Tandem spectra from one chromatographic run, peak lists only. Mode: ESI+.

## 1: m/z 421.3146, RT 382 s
109.1000 4
139.0733 4
165.1268 3
177.0717 4
177.1577 4
180.9927 8
200.0287 4
202.1474 4
226.1893 4
227.0998 6
227.2005 100
228.2033 13
234.2354 3
237.1686 3
251.2378 5
252.2003 3
266.1552 4
279.2183 4
333.2498 3
403.2305 5
407.3337 4
419.2886 5

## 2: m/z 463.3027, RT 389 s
121.0917 3
129.0897 3
149.0507 2
163.0885 2
163.8685 2
181.1083 2
227.1705 3
227.1970 17
228.2018 2
251.1943 3
258.2095 2
275.0928 2
287.1551 2
335.1946 2
377.2647 3
387.1122 3
416.1671 2
438.2237 2
447.3110 4
448.3318 3
461.2970 2
463.3018 100

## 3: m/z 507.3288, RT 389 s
137.1291 5
170.1564 8
176.1015 7
183.1302 6
208.0828 5
227.1983 47
228.1941 7
231.1146 8
233.1423 6
251.2042 5
256.1525 7
265.1932 5
292.2354 6
319.2181 15
336.1508 6
405.2046 6
432.8127 6
458.3976 6
493.2072 6
493.3296 8
505.3080 23
507.3246 100

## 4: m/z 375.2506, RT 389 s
93.0704 42
109.0992 61
135.1098 26
149.0574 100
150.0721 29
173.1384 20
201.1749 25
226.2132 24
227.1251 23
227.1708 17
227.2003 36
228.2092 54
257.1713 35
299.2338 25
313.2835 27
337.2491 29
337.2724 27
338.2537 33
353.2084 16
353.9235 28
373.1905 25

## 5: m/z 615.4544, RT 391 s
85.1069 17
98.9844 31
118.0964 25
133.0927 19
151.1093 28
163.0729 25
165.0980 30
199.1277 17
200.1746 17
227.1264 23
227.1620 20
227.1983 100
228.2047 28
287.1549 17
319.2190 48
577.3618 17
597.3711 23
597.4156 50
612.3561 26
613.2855 18
613.3546 29
615.4497 51

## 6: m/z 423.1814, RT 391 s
121.0916 3
133.0933 3
171.1086 3
179.1585 2
180.9882 4
199.0034 4
227.2028 8
228.2016 4
237.0419 4
239.1518 3
245.2749 3
251.9942 2
267.1937 2
277.0545 2
277.0916 2
289.1889 3
301.1357 15
359.2072 3
367.1228 3
378.2633 2
421.2582 18
423.1848 100

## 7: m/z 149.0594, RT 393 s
105.0349 43
149.0602 100

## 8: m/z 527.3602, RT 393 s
107.0875 12
171.1005 12
183.1337 23
189.1122 27
213.1073 19
227.1280 64
227.2025 21
228.1331 16
231.1262 35
233.0751 25
245.0900 12
245.1371 100
246.1402 25
251.2424 12
263.2360 21
337.2683 63
338.2730 18
353.2634 31
507.3722 39
508.3679 24
509.3419 53
510.3346 21

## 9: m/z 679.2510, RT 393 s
227.1233 5
227.2036 3
337.0331 5
337.1054 47
338.1100 12
353.2163 3
365.1360 100
366.1248 13
380.2642 4
677.3624 5
677.4312 6

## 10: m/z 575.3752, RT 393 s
105.0347 9
133.0813 3
149.0563 8
151.1053 3
163.0758 27
169.1253 4
193.0870 10
221.1164 7
227.0565 3
245.1402 5
261.1096 10
281.1289 5
334.2224 4
337.0872 3
338.0911 6
341.1039 4
365.1357 14
399.1539 3
413.2513 5
556.3627 3
573.3386 6
575.3770 100

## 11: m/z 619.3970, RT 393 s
98.9845 25
169.1179 5
211.1080 5
228.2083 5
279.2193 7
297.2453 8
298.2445 4
307.2024 5
319.1551 4
319.2226 45
320.2282 30
321.1984 4
321.2287 10
321.2553 5
323.2381 23
324.2381 4
413.2270 4
419.2296 4
491.2172 4
617.1773 5
617.4011 6
619.3987 100

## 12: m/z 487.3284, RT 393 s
109.1007 40
131.0658 44
146.1057 38
165.1319 40
175.1171 47
177.1149 100
209.0456 39
214.0852 71
215.1326 36
217.1934 38
245.1082 47
247.0884 37
257.1894 45
271.0705 57
279.2103 38
280.2286 36
285.2333 51
289.1005 38
311.1293 45
332.2324 35
485.2244 42
485.3184 46

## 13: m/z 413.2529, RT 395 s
83.0799 11
98.9861 22
148.0511 8
171.0792 13
171.1085 27
187.0834 9
187.1457 10
211.1013 9
227.1106 17
227.1310 15
228.0383 11
252.2315 9
261.2272 9
319.1012 7
349.2524 13
353.2708 15
375.2805 11
393.3018 11
397.2277 7
411.2372 11
411.2906 9
413.2486 100

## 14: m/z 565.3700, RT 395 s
121.1065 4
125.0826 2
211.0984 5
238.9923 2
247.2125 3
263.2452 3
267.1193 4
275.1811 3
287.1507 2
337.2625 4
365.1252 4
377.2690 2
397.1749 3
437.2131 6
467.3630 3
546.3435 2
547.3209 3
547.3643 9
549.3552 3
563.2935 3
563.3440 9
565.3682 100

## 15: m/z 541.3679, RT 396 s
95.0857 22
125.0959 32
126.1020 22
135.1153 25
189.1101 73
227.1287 69
228.1321 22
229.1430 24
245.1351 44
246.1396 21
273.1300 17
279.2242 49
353.2673 81
354.2701 22
385.2181 100
386.2091 33
395.2343 20
413.2460 34
428.2596 20
523.3641 89
524.3613 30
538.3486 20

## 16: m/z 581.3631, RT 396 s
163.0731 8
167.0644 8
209.1127 12
211.0709 7
239.0870 7
245.1299 9
266.1200 8
267.1200 11
339.1394 26
340.1446 11
361.1183 11
459.1851 8
465.2523 24
479.2641 14
506.3005 7
561.3824 17
562.3838 7
563.3606 16
578.3946 9
579.3480 17
579.3853 14
581.3623 100

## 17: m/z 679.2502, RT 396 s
171.1349 4
337.1019 49
338.1057 11
351.2510 7
365.1341 100
366.0575 6
366.1397 24
676.4284 4
677.3279 3
677.4421 19

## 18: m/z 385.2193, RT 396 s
95.0843 29
97.1009 9
107.0877 7
113.0994 7
125.0716 8
125.0899 12
143.1036 7
159.0825 9
159.0996 8
171.1037 7
175.0976 8
175.1496 9
189.1133 12
196.0859 8
197.0458 7
213.2023 6
227.1236 27
233.9537 7
345.1579 6
345.2052 18
383.2372 17
385.2176 100

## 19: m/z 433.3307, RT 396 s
93.0707 17
95.0757 24
98.9815 19
123.1089 17
125.1369 21
133.0755 20
153.0914 41
157.1461 17
165.1657 17
187.1452 22
195.1004 19
227.1941 23
247.2413 26
255.2450 20
258.1781 22
273.2370 19
387.3104 29
387.3308 32
388.3204 27
415.3347 22
431.3002 17
433.3333 100

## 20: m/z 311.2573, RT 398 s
81.0693 19
95.0874 49
97.0903 29
123.1212 20
126.1209 23
164.1458 19
167.1012 26
181.1527 28
189.1703 22
190.1218 23
205.1051 26
214.1904 24
223.1667 24
249.1942 18
261.0397 19
273.2657 20
276.1857 19
291.2671 19
292.2464 28
293.2212 32
293.2562 24
311.2528 100

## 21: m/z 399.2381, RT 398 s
89.0599 5
97.0465 6
109.1014 13
125.1005 12
134.0433 5
163.0792 7
173.1207 7
189.1124 22
189.1602 6
190.1217 10
199.0760 5
227.1312 20
229.1355 9
241.1122 6
265.1621 6
282.2129 6
327.3087 5
365.3076 6
383.2489 7
397.1974 6
397.2650 6
399.2361 100

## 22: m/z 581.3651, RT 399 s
211.0964 6
230.0431 4
261.2131 4
267.1229 11
280.2384 5
285.1455 6
339.1458 6
340.1375 4
361.1227 8
451.2318 15
452.2410 7
459.1973 4
465.2508 14
466.2643 4
469.3338 4
543.3597 5
561.3808 15
562.3685 8
563.3505 15
564.3577 7
579.3523 14
581.3633 100

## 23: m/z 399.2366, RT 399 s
97.0957 11
107.0858 18
109.1043 25
125.0971 15
126.1014 8
155.1109 10
169.1363 12
173.1104 13
189.1130 18
190.1159 9
196.9557 9
197.1268 8
199.1394 7
227.1238 38
227.1855 11
237.1588 8
251.1862 11
333.2079 9
343.1931 7
397.2022 21
397.2473 33
399.2399 100

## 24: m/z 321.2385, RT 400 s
97.0828 1
98.9545 1
98.9847 18
111.1156 1
113.9461 1
119.8724 1
133.0885 1
151.1003 1
181.0624 1
183.0656 1
207.1386 1
208.9991 1
209.0578 1
209.0871 2
211.0977 1
221.1501 1
229.1711 1
305.1870 1
305.2142 1
305.2527 2
319.2279 5
321.2381 100

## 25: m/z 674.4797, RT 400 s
93.0653 2
105.0378 2
150.0871 3
163.1396 2
177.0527 3
181.1195 2
187.1367 3
241.1433 2
245.0791 2
276.1540 3
283.2775 3
337.0906 3
345.1866 3
365.1341 10
376.2346 3
377.2660 3
603.4052 6
665.4013 2
671.3984 3
671.4339 3
672.4308 3
674.4788 100

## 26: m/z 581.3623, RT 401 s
209.1082 4
211.0984 4
263.1227 7
267.1212 7
282.2179 5
282.2777 100
283.1055 6
283.2823 37
326.2109 6
439.2331 4
451.1395 4
451.2314 40
452.2298 10
465.2548 4
561.3781 6
563.3658 6
564.4476 54
565.4409 16
579.3486 10
579.3818 11
579.4534 4
581.3647 85

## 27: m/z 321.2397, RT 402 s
98.9836 36
109.0990 4
116.9911 4
129.0670 1
135.1160 4
185.1559 2
211.1127 9
229.0608 4
233.0636 5
245.0601 4
245.2290 5
267.1295 6
291.1931 2
303.2126 4
305.2533 9
319.1872 3
319.2248 16
321.2370 100

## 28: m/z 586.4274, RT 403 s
167.0108 1
168.1483 1
227.1246 2
255.2324 2
256.1607 1
269.1123 1
273.1060 1
281.2498 2
315.2348 1
337.2662 1
353.1985 1
353.2626 1
399.2497 1
418.1503 1
457.2681 1
531.3668 1
567.3567 2
569.3414 2
579.3354 1
580.3231 1
583.3054 2
586.4247 100

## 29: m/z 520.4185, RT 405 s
97.1046 3
109.1015 3
153.0535 3
153.1263 4
209.1211 4
227.1220 8
233.1623 3
237.1645 4
255.2126 9
255.2240 9
265.1588 3
282.2177 4
282.2783 100
283.2816 18
284.2878 5
314.2874 4
325.2860 8
326.2804 4
383.1135 3
407.2543 3
463.2817 3
520.4182 48

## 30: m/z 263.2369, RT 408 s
95.0891 36
111.1194 30
119.0751 32
167.1093 30
179.1377 50
180.1812 28
245.2219 100
259.1129 24
261.0924 34

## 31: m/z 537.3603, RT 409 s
89.0601 13
95.0854 18
211.0514 10
227.1253 10
227.1552 12
227.2007 100
228.2021 14
245.0972 17
245.1453 37
255.2290 29
269.2085 12
320.2374 11
322.1366 10
337.2534 10
355.1971 9
367.2422 13
407.2087 14
521.3522 16
523.3785 14
535.3100 28
535.3591 53
537.3651 31

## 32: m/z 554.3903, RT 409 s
95.0840 7
109.1027 8
138.1028 9
227.1990 100
228.2092 21
239.1043 11
239.1264 20
253.1408 9
255.1375 7
274.1784 7
279.1832 7
279.2325 16
280.2340 12
283.1379 7
333.2311 7
337.2776 9
535.3895 8
537.3930 8
551.2980 7
551.3572 15
552.3597 25
554.3959 8

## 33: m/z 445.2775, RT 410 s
89.0475 12
89.0561 12
111.1113 14
115.9874 14
133.0819 12
171.1062 12
177.0299 22
177.1106 24
217.1160 12
227.1964 13
255.1763 15
255.2285 100
256.2358 32
285.2423 27
315.0911 12
419.2050 14
427.2786 20
442.3229 20
442.7487 12
443.2752 56
443.3046 71
445.2774 89

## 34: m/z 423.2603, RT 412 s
109.1003 21
133.0909 25
173.1109 24
180.9517 27
180.9914 97
196.9559 16
199.0016 24
227.1846 26
227.2006 30
237.0405 36
255.2311 100
275.1779 16
281.1223 19
311.1290 23
312.1006 16
313.1167 18
337.1649 16
349.1734 24
367.1140 22
405.2236 19
407.3241 23
423.2555 49

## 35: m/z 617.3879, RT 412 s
159.1025 50
165.1629 56
225.2304 52
227.1678 50
227.2001 74
228.2081 51
248.2182 58
251.2427 51
254.2401 96
255.2271 64
263.0688 54
271.1165 46
279.1825 48
284.1386 67
299.2082 48
333.2438 47
413.2292 52
415.2093 45
460.2903 46
600.4312 46
614.4517 100
615.4139 91

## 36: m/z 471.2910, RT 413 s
97.1077 9
127.9502 8
135.1013 8
163.0699 8
164.1039 10
167.1451 8
186.1167 10
221.2242 10
226.2298 11
244.1549 10
245.1375 9
299.1390 9
309.1875 14
323.3012 9
327.2907 12
399.2563 10
450.3500 8
452.3492 17
453.3249 13
454.3567 9
469.3073 12
471.2935 100

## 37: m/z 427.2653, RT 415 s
95.0869 8
129.0546 12
179.0658 48
207.0244 10
207.0630 45
208.0772 11
219.1412 12
225.0732 36
251.1263 16
269.1362 9
281.1349 43
300.1529 11
327.2089 9
355.1763 12
355.2068 18
360.1948 10
411.2483 9
412.2691 10
425.2692 12
425.3076 9
425.3441 10
427.2669 100

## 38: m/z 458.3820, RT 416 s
163.0807 3
194.1413 8
225.0963 4
254.0583 3
255.1527 4
308.2906 100
309.2618 5
309.3027 14

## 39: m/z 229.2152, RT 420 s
101.0509 9
103.0681 5
121.1032 7
151.1197 14
191.1817 9
209.1883 9
210.1281 10
211.1665 14
227.2115 6
229.2113 100

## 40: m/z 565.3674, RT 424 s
98.9780 6
109.0772 5
137.1136 5
221.1246 6
251.1143 13
255.1492 7
287.1549 7
323.1449 10
337.2031 7
377.2600 6
396.0981 6
424.1743 6
435.2392 5
449.2420 9
489.3473 5
549.3378 5
549.3848 6
551.3937 5
563.2750 5
563.3571 17
563.4731 5
565.3666 100

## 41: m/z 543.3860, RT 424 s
171.0990 16
189.1700 11
211.1061 12
227.1243 63
245.1252 15
245.1404 20
245.1740 12
263.2410 13
311.2702 14
317.1588 17
337.1029 26
353.2718 12
374.2833 12
525.3477 19
525.3804 40
526.3697 16
540.3093 11
540.3890 97
541.2486 17
541.2932 16
541.3797 100
543.3862 23

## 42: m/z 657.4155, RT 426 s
98.9792 6
199.1241 7
199.1616 6
227.1977 18
241.1425 5
247.2147 5
269.2008 6
285.2080 10
295.2191 9
303.1755 6
369.1895 7
370.2743 6
403.1895 5
417.2200 7
427.2161 6
443.3850 6
447.2878 6
491.2377 6
503.2842 10
655.3114 6
655.4305 6
657.4159 100

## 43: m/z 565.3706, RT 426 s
98.9875 5
105.0719 4
106.0109 5
139.0378 6
187.1258 5
211.0592 5
223.1261 9
227.1948 7
251.1263 10
281.2243 7
282.2452 5
287.1599 5
298.1463 7
303.1064 5
323.1353 16
435.2308 5
449.2473 15
451.2909 5
547.3165 5
563.3511 8
563.4050 10
565.3710 100

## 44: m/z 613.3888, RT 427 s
130.1315 6
227.2020 6
228.1974 8
230.1437 7
233.0833 7
245.1065 7
255.2001 6
261.1106 46
262.1005 11
264.2389 5
267.1494 5
299.0746 6
299.1499 8
330.1786 6
334.1827 6
361.1842 5
370.2564 6
397.2357 5
475.2320 6
593.3416 7
611.3864 12
613.3969 100

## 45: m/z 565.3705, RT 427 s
86.0628 7
140.0705 7
142.1158 7
153.0604 7
209.1328 8
227.1973 7
228.2060 9
268.1230 9
279.2365 7
281.2045 11
281.2351 12
282.2704 7
323.1420 9
337.1613 8
353.2595 8
363.2180 7
435.2329 20
449.2483 9
450.2469 13
563.3373 23
563.4102 13
565.3691 100

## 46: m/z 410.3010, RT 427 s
98.9847 100
116.9886 10
169.1253 3
184.1246 5
187.1298 3
202.9306 3
211.1021 19
239.1105 8
239.1415 21
239.2324 3
245.0290 5
249.2122 4
270.9327 3
351.2014 4
351.2592 45
352.2066 6
352.2573 4
373.2455 3
392.3037 4
393.2336 3
408.4161 4

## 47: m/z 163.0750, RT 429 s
105.0171 10
105.0340 41
122.0555 14
163.0724 100

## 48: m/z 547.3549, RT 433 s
97.1061 4
100.9092 4
129.0641 4
143.1112 4
183.1290 4
195.1246 3
227.1864 3
245.0191 4
251.1216 6
253.1132 3
319.1883 5
319.2242 11
320.2314 5
337.1066 6
338.1016 5
361.1768 4
375.2448 10
447.2370 3
545.2897 6
545.3282 7
545.3875 15
547.3593 100

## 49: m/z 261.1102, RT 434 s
181.0838 7
261.1071 100

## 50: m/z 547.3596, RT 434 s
124.1146 2
153.0709 2
229.1473 3
231.1444 3
263.2356 2
265.1114 2
265.2236 2
285.1403 2
293.0757 2
318.9797 3
319.2202 10
320.2315 4
325.2411 2
334.1988 3
337.0877 5
341.1592 2
375.2553 13
376.2523 2
545.3118 5
545.3704 4
545.4185 3
547.3589 100

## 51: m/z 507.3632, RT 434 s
93.0228 7
93.0746 11
135.1243 15
151.1413 8
163.1509 10
211.1232 8
211.1355 10
215.0913 10
227.2004 21
229.1503 9
249.1360 8
255.2238 9
269.2483 15
279.2346 33
280.2257 14
311.1913 10
314.2655 10
369.2270 10
379.2940 8
397.2900 8
505.3727 11
507.3667 100

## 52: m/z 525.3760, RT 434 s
109.1031 30
110.1020 20
154.1270 21
227.1214 32
227.1980 25
229.1275 28
229.1455 36
251.2301 32
279.2261 22
285.2367 23
299.1453 30
353.2690 44
354.2773 19
381.3104 24
505.3425 22
506.3856 20
507.2296 25
507.3615 100
508.3654 48
509.3657 50
523.3608 21
525.3685 39

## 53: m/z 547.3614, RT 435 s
163.0743 2
170.9973 2
173.1157 2
179.1032 2
195.0994 2
212.1651 2
215.0626 3
216.1243 2
243.1131 2
251.1060 2
279.2329 3
283.2729 3
319.2225 17
337.1103 4
365.1487 2
375.2460 10
398.3509 3
487.4015 2
495.3609 2
499.3280 2
531.4045 3
547.3588 100

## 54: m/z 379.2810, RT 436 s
124.0919 11
227.1751 10
240.1881 9
251.1339 10
283.1071 5
287.1647 8
287.1942 6
337.3443 9
359.2374 6
364.3271 2
379.2759 100

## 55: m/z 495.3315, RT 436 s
138.1837 12
153.1212 11
168.1026 10
171.0554 10
187.1170 13
193.1562 10
206.9862 13
211.0880 14
221.1467 12
255.2091 15
255.2339 25
265.1242 10
273.1125 10
277.1955 12
293.1324 15
336.2580 10
352.3194 10
364.3453 12
453.3139 15
480.3505 11
493.3390 45
495.3267 100

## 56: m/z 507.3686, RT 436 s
93.0736 22
95.0846 13
133.0794 14
141.1053 12
158.1162 11
175.0482 11
197.0812 13
227.1103 12
227.1960 46
253.1882 15
267.0402 11
274.1900 12
277.2076 11
279.2378 24
313.2595 14
317.2151 12
318.2172 12
364.2858 11
377.2520 17
378.2725 10
505.2870 17
507.3627 100

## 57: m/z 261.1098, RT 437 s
171.8922 6
261.1096 100

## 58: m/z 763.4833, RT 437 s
171.1406 4
199.1267 4
207.0975 4
227.2006 8
255.1873 4
255.2259 4
256.2372 4
330.1834 4
337.1065 5
339.2056 4
351.2337 5
402.2627 4
485.2556 3
535.2754 7
588.4083 3
605.5330 4
747.4593 5
759.4733 4
760.4861 7
761.3938 9
761.4910 11
763.4872 100

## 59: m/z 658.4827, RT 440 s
177.1137 26
189.1165 27
196.1290 24
209.1442 28
211.1326 25
227.1306 25
227.2022 77
255.2331 59
257.2283 26
309.1768 28
311.2595 38
330.1638 30
330.2458 26
365.1254 26
457.2494 25
469.3115 25
552.4252 24
603.4669 25
655.4042 100
656.3339 48
656.4473 83
656.5134 25

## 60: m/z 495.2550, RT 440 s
149.1028 43
179.1443 38
213.1048 37
241.1070 50
245.1311 38
255.2340 65
313.2778 39
317.2752 35
318.1604 37
329.0609 55
339.2870 46
385.1535 90
441.2170 100
442.1996 43
477.3716 51
479.3139 52
479.3424 35
479.3958 45
492.1275 36
493.3036 59
493.3570 61
495.2596 75

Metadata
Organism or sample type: Homo sapiens
Instrument: maXis
Preparation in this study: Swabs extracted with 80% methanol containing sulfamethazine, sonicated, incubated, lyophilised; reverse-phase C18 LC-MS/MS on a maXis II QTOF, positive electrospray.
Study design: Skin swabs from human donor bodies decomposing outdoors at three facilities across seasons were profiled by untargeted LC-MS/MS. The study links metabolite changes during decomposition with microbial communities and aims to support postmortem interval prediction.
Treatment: decomposition of donor body outdoors
Method: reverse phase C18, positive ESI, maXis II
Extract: 80% methanol
Material: skin swab
Clinical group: deceased
Study: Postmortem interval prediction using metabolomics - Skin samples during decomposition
